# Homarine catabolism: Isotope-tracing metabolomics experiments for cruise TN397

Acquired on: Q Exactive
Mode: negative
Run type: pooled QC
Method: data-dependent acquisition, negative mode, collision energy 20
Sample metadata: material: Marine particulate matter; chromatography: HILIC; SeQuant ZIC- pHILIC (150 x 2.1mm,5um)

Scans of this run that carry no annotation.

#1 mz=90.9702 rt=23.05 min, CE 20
strong, above 30% of base peak: m/z 50.0024 90.9702
medium, 5-30%: m/z 74.9896
weak, below 5%: m/z 59.9662 63.9615 64.0181 67.9841 78.9002

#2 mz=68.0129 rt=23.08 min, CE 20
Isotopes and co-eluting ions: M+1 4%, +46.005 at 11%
strong, above 30% of base peak: m/z 50.0024 68.0130
weak, below 5%: m/z 65.9973

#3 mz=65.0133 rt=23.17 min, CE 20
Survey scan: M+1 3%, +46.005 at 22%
strong, above 30% of base peak: m/z 65.0133
medium, 5-30%: m/z 64.0055

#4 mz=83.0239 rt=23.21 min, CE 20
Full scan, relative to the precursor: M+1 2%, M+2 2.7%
strong, above 30% of base peak: m/z 83.0239
weak, below 5%: m/z 65.0133 65.9973 68.0004

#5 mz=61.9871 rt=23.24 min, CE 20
strong, above 30% of base peak: m/z 61.9872
medium, 5-30%: m/z 61.9952

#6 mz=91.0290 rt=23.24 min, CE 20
strong, above 30% of base peak: m/z 50.0024 91.0290
medium, 5-30%: m/z 74.9896
weak, below 5%: m/z 55.0350 58.0795 59.0126 64.0055 64.0181

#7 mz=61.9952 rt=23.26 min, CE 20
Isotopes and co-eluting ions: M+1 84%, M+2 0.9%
strong, above 30% of base peak: m/z 61.9872
medium, 5-30%: m/z 61.9952

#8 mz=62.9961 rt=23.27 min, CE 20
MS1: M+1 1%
strong, above 30% of base peak: m/z 62.9961
weak, below 5%: m/z 59.9288 59.9772

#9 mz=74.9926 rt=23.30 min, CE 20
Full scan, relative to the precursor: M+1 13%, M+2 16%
strong, above 30% of base peak: m/z 74.9926

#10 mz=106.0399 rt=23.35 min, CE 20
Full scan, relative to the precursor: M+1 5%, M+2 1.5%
strong, above 30% of base peak: m/z 106.0400
medium, 5-30%: m/z 64.0180 65.0133
weak, below 5%: m/z 65.9974 79.0290 82.0350

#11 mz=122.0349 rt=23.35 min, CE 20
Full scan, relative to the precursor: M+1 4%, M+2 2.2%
strong, above 30% of base peak: m/z 79.0290 82.0162 122.0350
medium, 5-30%: m/z 65.0133 94.0287 95.0239
weak, below 5%: m/z 73.8880

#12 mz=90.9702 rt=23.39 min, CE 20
strong, above 30% of base peak: m/z 90.9702
medium, 5-30%: m/z 50.0024 74.9896
weak, below 5%: m/z 59.9661 64.0055 64.0181 65.0133 75.9610

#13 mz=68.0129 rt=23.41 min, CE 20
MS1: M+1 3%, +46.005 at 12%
strong, above 30% of base peak: m/z 50.0024 68.0130
weak, below 5%: m/z 65.9973

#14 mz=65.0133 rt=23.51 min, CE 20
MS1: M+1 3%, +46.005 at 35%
strong, above 30% of base peak: m/z 65.0133
weak, below 5%: m/z 64.0055

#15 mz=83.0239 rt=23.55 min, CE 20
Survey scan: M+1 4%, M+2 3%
strong, above 30% of base peak: m/z 83.0239
weak, below 5%: m/z 56.0005 60.0001 65.0133 65.9973 68.0004

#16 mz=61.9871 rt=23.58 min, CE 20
strong, above 30% of base peak: m/z 61.9872 61.9952

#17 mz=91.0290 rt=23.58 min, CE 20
strong, above 30% of base peak: m/z 50.0024 74.9896 91.0290
weak, below 5%: m/z 52.0175 53.0347 59.9661 64.0054 64.0181 68.9768 75.9610

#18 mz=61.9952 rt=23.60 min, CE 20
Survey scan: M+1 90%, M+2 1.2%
strong, above 30% of base peak: m/z 61.9872 61.9952

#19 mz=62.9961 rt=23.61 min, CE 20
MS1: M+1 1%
strong, above 30% of base peak: m/z 62.9961

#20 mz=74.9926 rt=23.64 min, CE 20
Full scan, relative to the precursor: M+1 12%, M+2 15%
strong, above 30% of base peak: m/z 74.9926
weak, below 5%: m/z 57.9922

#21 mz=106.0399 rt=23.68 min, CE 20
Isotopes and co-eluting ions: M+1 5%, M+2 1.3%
strong, above 30% of base peak: m/z 106.0399
medium, 5-30%: m/z 64.0181 65.0133
weak, below 5%: m/z 50.0417 79.0290

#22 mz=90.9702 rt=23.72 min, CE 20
strong, above 30% of base peak: m/z 90.9702
medium, 5-30%: m/z 50.0024 74.9896
weak, below 5%: m/z 56.0800 59.0126 59.9661 64.0055 64.0181

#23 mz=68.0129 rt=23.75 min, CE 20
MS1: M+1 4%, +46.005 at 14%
strong, above 30% of base peak: m/z 50.0024 68.0130
weak, below 5%: m/z 65.9974

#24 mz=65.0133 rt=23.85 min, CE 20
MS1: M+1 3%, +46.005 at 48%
strong, above 30% of base peak: m/z 65.0133
weak, below 5%: m/z 63.0018

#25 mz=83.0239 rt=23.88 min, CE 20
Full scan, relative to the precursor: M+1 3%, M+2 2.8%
strong, above 30% of base peak: m/z 83.0239
medium, 5-30%: m/z 65.0133
weak, below 5%: m/z 56.0003 57.0068 65.9973 68.0004

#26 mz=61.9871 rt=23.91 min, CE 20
strong, above 30% of base peak: m/z 61.9872 61.9952

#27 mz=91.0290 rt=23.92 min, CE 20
strong, above 30% of base peak: m/z 50.0024 74.9896 91.0291
medium, 5-30%: m/z 64.0181
weak, below 5%: m/z 51.9210 57.9001 59.0127 59.9661 61.0081

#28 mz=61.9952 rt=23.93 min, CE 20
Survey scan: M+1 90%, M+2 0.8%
strong, above 30% of base peak: m/z 61.9872 61.9952

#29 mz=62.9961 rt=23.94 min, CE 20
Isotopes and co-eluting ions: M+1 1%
strong, above 30% of base peak: m/z 62.9961

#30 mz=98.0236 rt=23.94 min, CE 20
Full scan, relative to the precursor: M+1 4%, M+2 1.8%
strong, above 30% of base peak: m/z 98.0236
medium, 5-30%: m/z 80.0130
weak, below 5%: m/z 58.4423 64.5251 70.0286 79.7279 82.8543 92.3103

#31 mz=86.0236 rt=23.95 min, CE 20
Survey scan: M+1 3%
strong, above 30% of base peak: m/z 86.0236
medium, 5-30%: m/z 59.9192 68.8393 70.2857 74.2222

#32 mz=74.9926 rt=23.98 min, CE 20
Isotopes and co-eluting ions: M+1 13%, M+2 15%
strong, above 30% of base peak: m/z 74.9926
weak, below 5%: m/z 59.9661

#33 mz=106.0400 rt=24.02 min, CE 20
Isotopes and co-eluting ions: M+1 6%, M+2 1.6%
strong, above 30% of base peak: m/z 106.0400
medium, 5-30%: m/z 64.0181 65.0133
weak, below 5%: m/z 57.9005 79.0292

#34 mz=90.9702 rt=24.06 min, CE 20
strong, above 30% of base peak: m/z 90.9702
medium, 5-30%: m/z 50.0024 74.9896
weak, below 5%: m/z 57.9089 59.9660 64.0181 76.9685

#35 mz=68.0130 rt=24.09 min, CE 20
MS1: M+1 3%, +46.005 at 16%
strong, above 30% of base peak: m/z 50.0024 68.0130
weak, below 5%: m/z 65.9974

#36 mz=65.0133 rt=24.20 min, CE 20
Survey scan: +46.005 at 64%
strong, above 30% of base peak: m/z 65.0133
weak, below 5%: m/z 64.0055 65.0409

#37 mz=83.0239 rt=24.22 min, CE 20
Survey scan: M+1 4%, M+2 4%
strong, above 30% of base peak: m/z 83.0239
medium, 5-30%: m/z 65.0133
weak, below 5%: m/z 56.0003 64.0921 65.9974 68.0005

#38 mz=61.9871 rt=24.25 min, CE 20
strong, above 30% of base peak: m/z 61.9872 61.9952

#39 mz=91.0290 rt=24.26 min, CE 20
strong, above 30% of base peak: m/z 50.0024 74.9896 91.0290
medium, 5-30%: m/z 64.0181
weak, below 5%: m/z 59.9661 64.0054 64.0844 65.0135 80.0897

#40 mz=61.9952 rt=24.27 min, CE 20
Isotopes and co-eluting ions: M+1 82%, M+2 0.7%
strong, above 30% of base peak: m/z 61.9872 61.9952

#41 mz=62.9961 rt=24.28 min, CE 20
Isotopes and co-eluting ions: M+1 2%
strong, above 30% of base peak: m/z 62.9961

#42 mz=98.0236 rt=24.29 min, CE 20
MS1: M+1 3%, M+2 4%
strong, above 30% of base peak: m/z 98.0237
medium, 5-30%: m/z 66.0086 70.0286 80.0130

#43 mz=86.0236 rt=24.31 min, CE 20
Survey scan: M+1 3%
strong, above 30% of base peak: m/z 86.0236
medium, 5-30%: m/z 55.9470 60.0712 74.9342

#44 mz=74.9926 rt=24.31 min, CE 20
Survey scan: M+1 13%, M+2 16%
strong, above 30% of base peak: m/z 74.9926
weak, below 5%: m/z 57.9923 72.9920

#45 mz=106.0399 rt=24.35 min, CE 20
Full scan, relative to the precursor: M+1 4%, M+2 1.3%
strong, above 30% of base peak: m/z 106.0400
medium, 5-30%: m/z 64.0181 65.0133
weak, below 5%: m/z 67.8950 79.0290 82.0123 87.9247 101.9679

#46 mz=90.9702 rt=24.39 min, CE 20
strong, above 30% of base peak: m/z 90.9702
medium, 5-30%: m/z 50.0024 74.9896
weak, below 5%: m/z 59.0127 59.9661 62.9380 64.0053 64.0180 64.0894

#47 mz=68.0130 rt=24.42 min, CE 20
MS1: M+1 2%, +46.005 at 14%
strong, above 30% of base peak: m/z 50.0024 68.0130
weak, below 5%: m/z 65.9973

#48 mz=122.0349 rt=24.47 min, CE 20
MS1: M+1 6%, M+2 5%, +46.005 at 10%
strong, above 30% of base peak: m/z 79.0290 82.0161 122.0350
medium, 5-30%: m/z 65.0133 67.0290 92.0242 94.0287 95.0239 110.0262

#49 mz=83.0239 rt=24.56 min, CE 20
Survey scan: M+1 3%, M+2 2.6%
strong, above 30% of base peak: m/z 83.0239
medium, 5-30%: m/z 65.0133
weak, below 5%: m/z 56.0004 65.9973 68.0004

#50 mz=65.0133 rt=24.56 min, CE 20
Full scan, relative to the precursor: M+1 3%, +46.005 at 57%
strong, above 30% of base peak: m/z 65.0133
medium, 5-30%: m/z 64.0055

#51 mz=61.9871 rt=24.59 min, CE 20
strong, above 30% of base peak: m/z 61.9872 61.9952
weak, below 5%: m/z 60.9919

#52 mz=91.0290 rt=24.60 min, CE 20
strong, above 30% of base peak: m/z 50.0024 91.0290
medium, 5-30%: m/z 74.9896
weak, below 5%: m/z 59.0127 59.9662 64.0181

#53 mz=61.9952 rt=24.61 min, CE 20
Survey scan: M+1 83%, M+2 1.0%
strong, above 30% of base peak: m/z 61.9872 61.9952

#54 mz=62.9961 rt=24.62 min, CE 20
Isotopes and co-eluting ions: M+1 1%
strong, above 30% of base peak: m/z 62.9961
weak, below 5%: m/z 55.9767

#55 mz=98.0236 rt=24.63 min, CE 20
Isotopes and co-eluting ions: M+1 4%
strong, above 30% of base peak: m/z 98.0236
medium, 5-30%: m/z 66.0087 76.0608 80.0130

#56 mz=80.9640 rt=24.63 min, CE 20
strong, above 30% of base peak: m/z 80.9640
weak, below 5%: m/z 64.0181 65.0133 73.9094

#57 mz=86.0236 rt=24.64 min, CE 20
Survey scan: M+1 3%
strong, above 30% of base peak: m/z 86.0236
medium, 5-30%: m/z 57.9922
weak, below 5%: m/z 53.9769 76.0937

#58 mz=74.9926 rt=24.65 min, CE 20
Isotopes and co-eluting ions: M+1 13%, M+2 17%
strong, above 30% of base peak: m/z 74.9926
weak, below 5%: m/z 57.9922 72.9919

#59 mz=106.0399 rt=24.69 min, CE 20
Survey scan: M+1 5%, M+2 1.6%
strong, above 30% of base peak: m/z 106.0400
medium, 5-30%: m/z 64.0180 65.0133
weak, below 5%: m/z 53.8989 62.8962 73.9623 79.0291 95.9079

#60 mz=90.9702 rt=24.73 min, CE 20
strong, above 30% of base peak: m/z 90.9702
medium, 5-30%: m/z 50.0024 74.9896
weak, below 5%: m/z 55.0113 56.0094 59.0127 59.9661 63.0336 64.0055 64.0181 65.0135 76.9012 77.9871 86.9300

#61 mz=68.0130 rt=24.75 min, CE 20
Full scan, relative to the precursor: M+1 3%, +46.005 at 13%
strong, above 30% of base peak: m/z 50.0024 68.0130
weak, below 5%: m/z 65.9973

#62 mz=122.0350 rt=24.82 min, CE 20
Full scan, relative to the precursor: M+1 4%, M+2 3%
strong, above 30% of base peak: m/z 79.0290 82.0161 122.0350
medium, 5-30%: m/z 65.0133 92.0242 95.0240

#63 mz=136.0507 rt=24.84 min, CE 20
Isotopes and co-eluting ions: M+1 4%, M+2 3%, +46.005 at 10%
strong, above 30% of base peak: m/z 106.0398 109.0396 109.9410 136.0508
medium, 5-30%: m/z 60.0395 68.1012 117.8771

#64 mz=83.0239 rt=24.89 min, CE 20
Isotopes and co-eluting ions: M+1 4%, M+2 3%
strong, above 30% of base peak: m/z 83.0239
medium, 5-30%: m/z 65.0133
weak, below 5%: m/z 62.9336 65.9973 68.0005

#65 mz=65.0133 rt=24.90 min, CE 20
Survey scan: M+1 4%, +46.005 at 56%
strong, above 30% of base peak: m/z 65.0133
medium, 5-30%: m/z 64.0055
weak, below 5%: m/z 64.9859

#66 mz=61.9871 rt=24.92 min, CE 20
strong, above 30% of base peak: m/z 61.9872 61.9952
weak, below 5%: m/z 61.9614

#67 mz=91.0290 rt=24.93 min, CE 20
strong, above 30% of base peak: m/z 50.0024 91.0290
medium, 5-30%: m/z 74.9896
weak, below 5%: m/z 53.9494 59.9661 64.0056 64.0181 68.9922

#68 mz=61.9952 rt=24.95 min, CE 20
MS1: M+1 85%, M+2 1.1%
strong, above 30% of base peak: m/z 61.9872 61.9952

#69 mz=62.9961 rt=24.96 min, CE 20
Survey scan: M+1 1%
strong, above 30% of base peak: m/z 62.9961
medium, 5-30%: m/z 54.5935 59.5297 60.4111 60.4142

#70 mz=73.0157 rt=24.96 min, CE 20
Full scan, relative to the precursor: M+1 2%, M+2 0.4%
strong, above 30% of base peak: m/z 73.0157
medium, 5-30%: m/z 57.9923
weak, below 5%: m/z 51.6525 52.9355

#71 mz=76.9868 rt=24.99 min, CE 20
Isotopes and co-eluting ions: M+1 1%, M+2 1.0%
strong, above 30% of base peak: m/z 59.9841
weak, below 5%: m/z 76.9868
